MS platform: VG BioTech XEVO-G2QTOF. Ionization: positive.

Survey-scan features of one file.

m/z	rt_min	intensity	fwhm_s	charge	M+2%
275.258	10.86	1.5e2	3	-	-
113.013	10.86	1.4e2	2	-	-
267.234	10.86	1.2e2	8	-	-
111.522	10.87	1.5e2	4	-	-
228.198	10.87	1.3e2	4	-	-
731.372	10.87	1.3e2	4	-	-
255.233	10.87	3.8e2	5	-	-
482.406	10.87	2.5e2	4	-	-
381.075	10.87	2.5e2	3	-	-
163.038	10.87	2.4e2	4	-	-
438.385	10.87	2.2e2	2	-	-
254.160	10.87	1.7e2	13	-	-
279.235	10.88	2.8e2	4	-	-
338.331	10.88	1.3e2	5	-	-
268.088	10.88	1.2e2	4	-	-
191.965	10.88	1.1e2	3	-	-
465.382	10.88	2.2e2	4	-	-
450.111	10.88	1.9e2	4	-	-
731.355	10.88	1.7e2	2	-	-
297.238	10.91	3.9e2	5	-	-
723.471	10.91	1.8e2	5	-	-
265.247	10.91	1.7e2	6	-	-
412.220	10.91	1.4e2	5	-	-
503.362	10.91	1.2e2	4	-	-
240.160	10.92	3.1e2	4	-	-
438.373	10.92	2.2e2	3	-	-
378.359	10.92	1.8e2	5	-	-
614.503	10.92	1.7e2	4	-	-
746.575	10.92	1.2e2	7	-	-
702.557	10.92	1.2e2	4	-	-
459.325	10.93	4.6e2	4	-	-
249.257	10.93	4.1e2	8	-	-
415.287	10.93	3.8e2	5	-	-
279.232	10.93	3.8e2	4	-	-
614.477	10.93	2.0e2	4	-	-
102.127	10.93	1.9e2	6	-	-
447.094	10.93	1.9e2	4	-	-
394.352	10.93	1.8e2	5	-	-
235.206	10.93	1.8e2	4	-	-
510.444	10.93	1.7e2	5	-	-
